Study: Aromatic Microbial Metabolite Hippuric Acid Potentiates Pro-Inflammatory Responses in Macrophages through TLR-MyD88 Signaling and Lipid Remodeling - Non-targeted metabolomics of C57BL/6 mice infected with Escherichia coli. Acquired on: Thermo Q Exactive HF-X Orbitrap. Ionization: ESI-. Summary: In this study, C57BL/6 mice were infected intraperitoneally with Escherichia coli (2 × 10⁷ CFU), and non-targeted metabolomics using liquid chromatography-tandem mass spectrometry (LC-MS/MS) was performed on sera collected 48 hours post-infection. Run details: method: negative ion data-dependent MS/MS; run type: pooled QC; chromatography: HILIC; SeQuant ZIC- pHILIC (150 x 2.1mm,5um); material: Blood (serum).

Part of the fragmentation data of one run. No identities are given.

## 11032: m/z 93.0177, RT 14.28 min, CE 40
65.040: 100
74.991: 90
76.988: 78
73.011: 20

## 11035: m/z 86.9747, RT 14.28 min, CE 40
78.959: 100

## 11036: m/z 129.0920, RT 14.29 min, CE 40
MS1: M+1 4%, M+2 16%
129.092: 100
88.065: 11
113.535: 10
75.309: 10
105.504: 10

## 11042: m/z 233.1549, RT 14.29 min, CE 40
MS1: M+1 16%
233.155: 100
78.959: 12
70.906: 2

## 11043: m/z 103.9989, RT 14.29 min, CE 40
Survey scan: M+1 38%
97.102: 100
54.038: 91
53.960: 81
60.002: 79
51.009: 78
61.967: 74
59.984: 70

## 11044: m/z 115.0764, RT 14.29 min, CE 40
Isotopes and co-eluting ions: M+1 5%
99.926: 100
55.886: 14
52.882: 13
95.681: 13
67.537: 12
111.646: 11
82.756: 11
105.981: 11

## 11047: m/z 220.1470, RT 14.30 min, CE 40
220.147: 100
205.124: 31
148.053: 7
55.047: 1
177.128: 1
55.036: 1
55.039: 1
55.044: 1

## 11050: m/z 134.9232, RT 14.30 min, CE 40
93.035: 100
107.050: 75
131.033: 47

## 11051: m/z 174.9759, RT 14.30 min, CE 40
156.946: 100
78.959: 45

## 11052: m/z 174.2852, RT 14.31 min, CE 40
156.946: 100
78.959: 43

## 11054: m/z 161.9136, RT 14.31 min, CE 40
115.921: 100
161.913: 21
66.880: 3

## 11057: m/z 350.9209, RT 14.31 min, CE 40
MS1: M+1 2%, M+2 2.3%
174.957: 100
156.946: 74
78.959: 20

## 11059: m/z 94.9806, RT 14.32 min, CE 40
77.970: 100
59.098: 5
85.978: 4

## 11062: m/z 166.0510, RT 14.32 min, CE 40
166.054: 100
79.957: 52
150.009: 5
136.053: 5
80.965: 2
68.996: 2
121.030: 2

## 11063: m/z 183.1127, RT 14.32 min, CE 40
138.093: 100
153.007: 12
90.924: 9
123.009: 9
165.089: 7
137.011: 6
183.114: 6
95.014: 6
159.174: 4
154.028: 4
95.922: 4

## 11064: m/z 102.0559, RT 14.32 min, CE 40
73.029: 100
102.056: 81
59.930: 58

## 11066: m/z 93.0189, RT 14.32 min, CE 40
65.040: 100
74.991: 88
76.988: 54
73.011: 40

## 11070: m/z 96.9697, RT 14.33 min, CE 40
78.959: 100
78.967: 44
96.969: 13
79.957: 7
52.028: 2
56.056: 2

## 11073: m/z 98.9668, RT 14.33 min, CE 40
57.034: 100
73.127: 92
52.548: 85

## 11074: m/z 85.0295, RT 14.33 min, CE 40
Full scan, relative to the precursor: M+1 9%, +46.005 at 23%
85.029: 100
71.574: 27

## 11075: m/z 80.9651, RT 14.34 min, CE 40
80.965: 100
78.959: 49
62.964: 5
65.946: 4

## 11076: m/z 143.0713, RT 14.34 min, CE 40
124.072: 100
134.162: 85

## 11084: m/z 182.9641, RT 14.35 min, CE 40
138.093: 100
90.924: 17
153.007: 11
123.009: 11
139.112: 7
109.016: 7
165.089: 6
58.902: 6
176.209: 5
65.084: 5
85.950: 5

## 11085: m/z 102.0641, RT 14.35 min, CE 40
102.064: 100
73.029: 74
57.497: 51

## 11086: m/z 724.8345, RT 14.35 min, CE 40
372.893: 100
174.957: 80
156.946: 41
336.870: 31
354.880: 23
548.856: 12
258.883: 11
276.892: 11
78.959: 10
298.808: 10
237.075: 8
130.101: 8
175.997: 8

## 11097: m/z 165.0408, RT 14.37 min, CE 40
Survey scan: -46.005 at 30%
149.009: 100
121.029: 20
165.041: 17
74.991: 11
91.022: 4
93.001: 4
150.032: 3

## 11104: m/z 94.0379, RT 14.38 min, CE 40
94.038: 100
76.970: 12
66.035: 10
66.043: 3
52.046: 2

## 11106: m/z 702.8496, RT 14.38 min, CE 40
174.957: 100
156.945: 50
350.921: 42
106.900: 14
78.959: 13
126.119: 13
636.558: 11
648.035: 11
274.302: 11
82.906: 10

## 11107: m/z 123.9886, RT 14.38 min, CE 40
65.311: 100
60.597: 75

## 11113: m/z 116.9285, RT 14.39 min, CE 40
100.926: 100
102.243: 7
55.949: 7
84.821: 7
76.763: 7

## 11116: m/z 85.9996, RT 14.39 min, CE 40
86.000: 100
69.073: 11
57.847: 10
55.641: 10

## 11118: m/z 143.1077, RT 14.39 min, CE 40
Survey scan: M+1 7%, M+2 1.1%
99.925: 100
72.337: 95
82.340: 94
103.500: 87
72.492: 82
68.651: 78

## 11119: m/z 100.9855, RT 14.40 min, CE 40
69.243: 100
67.770: 95

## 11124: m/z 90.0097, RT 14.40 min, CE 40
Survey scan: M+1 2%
90.010: 100

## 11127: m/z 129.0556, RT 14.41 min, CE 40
90.642: 100
91.549: 97
105.039: 95
98.046: 76

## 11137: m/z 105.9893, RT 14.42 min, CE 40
59.996: 100
78.959: 25
53.757: 13
80.487: 13
57.298: 12
100.809: 11
103.240: 11

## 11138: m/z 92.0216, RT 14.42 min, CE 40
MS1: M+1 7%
75.990: 100
74.991: 24
75.994: 13
59.967: 9
60.967: 9
77.944: 7

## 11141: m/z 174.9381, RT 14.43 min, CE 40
156.946: 100
78.959: 45

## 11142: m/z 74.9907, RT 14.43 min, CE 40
59.967: 100
74.990: 92
74.994: 53
73.029: 5
73.322: 3
57.542: 3

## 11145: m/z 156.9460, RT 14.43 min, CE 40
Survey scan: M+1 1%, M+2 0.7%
78.959: 100
156.946: 78

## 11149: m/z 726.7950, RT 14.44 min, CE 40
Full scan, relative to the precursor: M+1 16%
374.867: 100
356.856: 38
278.868: 17
550.833: 14
276.889: 10
156.946: 8
338.859: 8
78.959: 8
193.067: 3
454.154: 3

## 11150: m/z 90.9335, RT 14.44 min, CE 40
74.991: 100
90.934: 11
59.967: 8

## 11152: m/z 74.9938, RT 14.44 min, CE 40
59.967: 100
74.991: 70
74.994: 52
65.392: 3
55.337: 3
57.870: 3

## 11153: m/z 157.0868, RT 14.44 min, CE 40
78.959: 100

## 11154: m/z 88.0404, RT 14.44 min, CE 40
88.040: 100
78.959: 100
80.963: 84
57.045: 41

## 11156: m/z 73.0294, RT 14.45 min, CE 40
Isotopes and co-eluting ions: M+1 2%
73.029: 100
72.993: 2

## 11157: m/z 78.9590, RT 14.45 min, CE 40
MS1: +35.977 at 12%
78.959: 100
78.919: 2

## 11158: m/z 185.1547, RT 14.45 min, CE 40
185.155: 100
141.092: 6

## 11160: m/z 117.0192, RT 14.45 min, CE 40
99.926: 100
64.020: 2

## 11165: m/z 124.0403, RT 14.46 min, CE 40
124.040: 100
94.029: 29
103.133: 28
114.459: 26

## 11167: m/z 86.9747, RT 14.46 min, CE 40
78.959: 100

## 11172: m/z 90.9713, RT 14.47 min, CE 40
74.991: 100
59.967: 7

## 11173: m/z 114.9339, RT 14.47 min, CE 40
114.934: 100
97.931: 32
53.004: 7

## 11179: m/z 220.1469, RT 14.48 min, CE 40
220.147: 100
205.123: 30
148.053: 6
55.036: 2
55.047: 1
205.145: 1
55.044: 1
55.039: 1
144.165: 1

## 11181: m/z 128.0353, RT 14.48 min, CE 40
128.035: 100
123.658: 56
82.839: 52
64.531: 48
111.059: 48

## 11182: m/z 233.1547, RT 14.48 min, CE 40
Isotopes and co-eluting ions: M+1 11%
233.155: 100
78.959: 11

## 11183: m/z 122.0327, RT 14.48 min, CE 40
94.030: 100
103.926: 58

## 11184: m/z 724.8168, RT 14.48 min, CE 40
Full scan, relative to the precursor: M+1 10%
372.892: 100
174.956: 84
156.946: 61
304.270: 28
336.870: 27
226.230: 25
226.256: 19
276.893: 18
354.879: 17
78.959: 11
374.869: 11
304.233: 10
257.238: 10
350.920: 10

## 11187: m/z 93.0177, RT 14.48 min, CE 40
65.040: 100
74.991: 75
76.988: 59
73.011: 39

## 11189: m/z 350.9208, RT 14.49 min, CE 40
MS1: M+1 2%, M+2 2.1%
174.957: 100
156.946: 75
78.959: 17
